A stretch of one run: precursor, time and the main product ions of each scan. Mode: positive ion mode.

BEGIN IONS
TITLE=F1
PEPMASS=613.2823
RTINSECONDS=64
301.141 15
335.126 100
613.276 24
END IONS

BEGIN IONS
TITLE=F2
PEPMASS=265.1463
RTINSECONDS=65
71.951 2
102.975 2
110.972 3
121.102 3
145.051 2
149.023 30
177.099 2
248.237 2
265.149 100
END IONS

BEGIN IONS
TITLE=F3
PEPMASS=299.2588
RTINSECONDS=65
57.075 15
67.059 12
95.086 5
130.940 48
133.099 9
147.111 12
153.016 12
186.999 98
239.140 16
243.066 14
245.223 31
253.243 20
263.240 38
267.192 62
271.269 12
281.130 13
281.246 100
281.264 17
282.236 4
299.254 95
END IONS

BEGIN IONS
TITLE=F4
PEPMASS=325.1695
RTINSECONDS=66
59.062 4
265.148 100
293.206 5
325.167 13
END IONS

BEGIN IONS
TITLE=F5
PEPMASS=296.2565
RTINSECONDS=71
149.023 100
205.085 15
279.160 28
296.257 5
END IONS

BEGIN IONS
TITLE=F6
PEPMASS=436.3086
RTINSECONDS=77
57.067 2
57.072 2
71.083 1
71.089 4
85.100 8
88.109 2
89.064 5
121.068 3
127.144 2
133.099 2
149.024 5
163.072 4
163.103 5
165.085 5
247.217 2
293.167 7
364.723 15
377.127 30
419.188 11
419.321 13
419.342 6
427.794 25
436.305 100
END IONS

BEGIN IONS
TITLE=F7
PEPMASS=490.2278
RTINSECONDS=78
100.112 1
136.928 1
179.984 2
293.187 2
370.220 4
429.147 1
429.173 22
447.172 2
447.197 6
455.274 3
455.331 3
455.358 4
473.310 1
473.350 2
473.367 2
473.396 2
490.232 100
END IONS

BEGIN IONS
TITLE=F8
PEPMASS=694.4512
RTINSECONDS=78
184.073 26
502.325 5
520.339 100
579.531 8
694.456 84
END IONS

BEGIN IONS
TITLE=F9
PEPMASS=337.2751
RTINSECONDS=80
59.063 100
279.100 5
337.274 57
END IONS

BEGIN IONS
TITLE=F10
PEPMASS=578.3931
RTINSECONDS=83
184.073 22
457.187 4
520.338 100
578.392 26
END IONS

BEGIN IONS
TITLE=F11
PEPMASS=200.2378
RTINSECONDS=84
54.988 10
98.976 100
140.002 23
158.994 5
159.034 10
200.239 75
END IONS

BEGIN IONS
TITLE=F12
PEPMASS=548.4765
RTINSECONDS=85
59.063 1
133.084 1
165.092 1
196.130 1
209.112 1
214.138 1
291.240 1
292.232 1
293.233 1
335.341 6
336.265 1
404.237 1
405.239 2
531.379 13
548.479 100
END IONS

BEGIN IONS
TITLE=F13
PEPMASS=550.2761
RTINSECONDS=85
87.043 5
119.085 26
265.109 9
272.260 33
337.356 6
388.334 4
399.173 4
429.181 20
490.226 11
491.268 5
533.257 100
533.390 7
548.544 5
END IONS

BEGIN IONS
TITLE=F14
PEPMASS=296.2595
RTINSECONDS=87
149.023 100
205.085 19
279.158 23
END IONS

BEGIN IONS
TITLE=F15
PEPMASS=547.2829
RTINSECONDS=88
133.086 8
177.111 4
247.206 5
248.208 6
291.231 8
292.237 12
336.263 5
403.234 8
404.235 15
529.377 5
530.377 100
547.280 26
END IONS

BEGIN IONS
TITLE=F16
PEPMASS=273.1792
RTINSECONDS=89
59.064 5
79.060 1
95.087 3
115.076 4
143.070 9
199.128 3
255.166 5
255.184 15
255.253 8
256.204 2
256.224 10
256.236 3
256.263 15
256.284 8
273.180 100
END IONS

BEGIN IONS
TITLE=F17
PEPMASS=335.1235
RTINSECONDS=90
59.065 1
142.088 1
149.023 4
185.015 1
223.104 1
256.962 1
261.140 2
294.217 1
294.229 2
317.182 7
319.171 1
320.173 1
335.127 100
END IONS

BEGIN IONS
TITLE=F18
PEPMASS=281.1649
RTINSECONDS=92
122.030 6
123.034 4
149.023 63
150.027 85
151.028 100
205.086 7
206.088 18
207.092 24
281.167 32
END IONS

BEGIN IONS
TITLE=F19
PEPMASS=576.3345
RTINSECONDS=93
88.114 19
146.977 6
149.023 21
150.034 10
205.086 7
207.091 5
279.164 38
280.161 53
281.169 28
299.195 14
299.203 12
300.196 32
313.276 18
455.189 34
455.214 10
459.243 25
459.266 8
479.382 12
479.403 13
496.424 33
515.185 8
516.232 30
517.186 22
518.292 4
518.324 100
558.394 11
559.353 14
END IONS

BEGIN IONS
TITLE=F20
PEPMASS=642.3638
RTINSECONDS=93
220.036 5
286.066 2
304.084 2
339.287 39
540.306 4
540.331 4
558.323 21
582.203 3
588.343 2
606.336 8
624.343 6
624.361 7
624.387 3
642.361 100
END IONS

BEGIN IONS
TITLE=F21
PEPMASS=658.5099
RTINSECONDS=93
71.083 1
127.082 1
133.081 2
177.111 3
251.041 1
271.287 1
315.295 2
459.284 3
576.391 1
641.484 16
658.511 100
END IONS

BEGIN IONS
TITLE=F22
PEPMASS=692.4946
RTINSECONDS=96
184.075 2
287.237 1
293.181 2
293.194 1
305.248 2
315.197 1
349.276 2
414.263 1
518.335 2
535.316 1
544.352 2
588.391 2
631.368 2
632.394 19
675.357 1
675.456 5
675.485 3
692.491 100
END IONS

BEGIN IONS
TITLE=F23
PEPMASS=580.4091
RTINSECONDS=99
184.073 34
522.356 100
580.410 20
END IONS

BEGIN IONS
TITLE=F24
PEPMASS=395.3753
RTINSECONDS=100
293.177 21
294.182 80
308.292 12
354.204 9
395.374 100
END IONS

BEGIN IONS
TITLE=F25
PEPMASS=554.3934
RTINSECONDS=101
184.072 12
457.208 8
478.330 6
496.341 100
518.258 6
554.396 19
END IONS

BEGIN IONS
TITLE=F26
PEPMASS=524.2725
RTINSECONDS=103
184.073 100
185.076 44
186.078 29
506.354 10
524.268 31
END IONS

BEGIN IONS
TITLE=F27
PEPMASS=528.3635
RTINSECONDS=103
289.268 1
339.290 13
345.297 4
431.190 2
469.291 24
492.245 1
528.364 100
END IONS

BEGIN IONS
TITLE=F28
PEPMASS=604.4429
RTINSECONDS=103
133.085 3
146.984 1
177.109 2
261.224 4
305.252 4
339.288 2
349.280 2
441.325 4
447.253 2
485.247 2
485.271 5
544.339 28
569.366 3
586.295 1
587.369 2
587.415 18
604.444 100
END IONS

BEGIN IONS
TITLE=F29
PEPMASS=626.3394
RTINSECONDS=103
146.984 4
174.127 5
175.128 5
318.258 4
339.288 48
347.249 10
349.212 4
480.299 19
480.324 12
485.277 4
488.348 20
496.334 7
499.272 22
542.610 3
544.339 83
568.324 14
591.470 9
626.345 100
END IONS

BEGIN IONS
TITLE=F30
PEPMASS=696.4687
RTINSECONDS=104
184.073 25
504.347 4
522.356 95
696.467 100
END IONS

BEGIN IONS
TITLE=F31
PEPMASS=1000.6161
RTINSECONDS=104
184.075 14
339.285 10
459.244 10
486.250 13
496.328 25
497.333 6
502.268 6
502.294 45
503.296 13
518.270 31
519.271 10
519.330 17
520.270 13
520.294 6
521.306 20
522.357 100
523.348 29
523.371 34
524.255 11
524.358 7
524.393 7
544.335 43
545.344 26
546.357 20
547.345 11
560.318 9
746.478 42
839.625 17
897.398 11
936.491 12
940.526 9
940.669 23
977.545 9
997.547 19
997.584 51
998.578 27
END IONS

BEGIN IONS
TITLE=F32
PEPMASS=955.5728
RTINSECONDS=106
433.237 4
459.251 4
476.277 33
502.293 38
544.336 2
895.607 4
955.575 100
END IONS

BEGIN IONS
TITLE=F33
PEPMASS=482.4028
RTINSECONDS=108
339.288 30
340.293 22
341.296 100
465.379 5
482.407 5
END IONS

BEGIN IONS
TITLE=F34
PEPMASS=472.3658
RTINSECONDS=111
59.060 3
111.118 3
113.062 3
121.065 4
133.088 5
165.089 4
209.121 4
261.208 3
261.222 3
305.243 8
315.179 24
437.263 3
437.322 2
455.228 4
455.273 6
455.338 58
472.364 100
END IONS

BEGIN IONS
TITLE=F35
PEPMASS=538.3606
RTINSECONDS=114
59.063 9
308.290 3
339.290 13
437.307 2
462.284 4
462.307 3
473.265 2
478.169 2
478.192 10
480.307 39
497.284 4
502.278 2
520.461 2
521.270 2
521.422 2
532.336 4
538.364 100
END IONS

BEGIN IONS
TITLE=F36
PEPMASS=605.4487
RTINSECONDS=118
88.112 5
319.194 3
325.212 85
327.216 7
442.331 4
446.118 4
588.324 4
605.445 100
END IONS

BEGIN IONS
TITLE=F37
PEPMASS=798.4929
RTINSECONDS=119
457.204 41
518.256 66
532.330 4
737.452 6
738.357 3
798.500 100
END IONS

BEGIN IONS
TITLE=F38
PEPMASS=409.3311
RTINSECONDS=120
85.104 2
149.022 7
150.028 5
151.074 4
163.072 2
165.091 5
177.091 5
179.107 2
191.105 2
195.100 2
205.123 2
219.139 3
223.132 5
237.153 3
265.183 6
279.195 6
293.212 4
303.236 2
307.228 2
308.166 2
308.200 6
319.189 2
321.224 2
321.246 2
322.303 5
335.268 3
349.248 2
373.307 3
373.327 2
391.226 2
391.278 2
391.324 6
391.354 2
392.287 9
392.356 3
409.332 100
END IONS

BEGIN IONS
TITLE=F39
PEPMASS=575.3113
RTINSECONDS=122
59.062 7
149.023 43
150.027 13
205.085 30
206.089 18
279.159 67
280.163 74
296.182 3
297.241 39
301.140 4
478.397 5
575.315 100
END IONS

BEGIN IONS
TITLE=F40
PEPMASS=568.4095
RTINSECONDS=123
184.073 11
492.343 7
510.357 100
568.409 17
END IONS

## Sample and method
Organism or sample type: Aedes albopictus
Study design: Aedes albopictus were reared under short-day (diapause-inducing) or long-day (diapause-averting) photoperiod. Eggs were snap-frozen 11 days after oviposition. The study compares metabolomic and lipidomic profiles of diapausing and non-diapausing eggs.
Material: eggs
Method: QTOF positive mode
Treatment: long day photoperiod (16h light:8h dark), non-diapause
Time: 11 days post-oviposition
Dataset: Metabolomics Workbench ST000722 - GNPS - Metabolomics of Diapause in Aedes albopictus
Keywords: Metabolomics Workbench, ST000722, MS analysis
Repository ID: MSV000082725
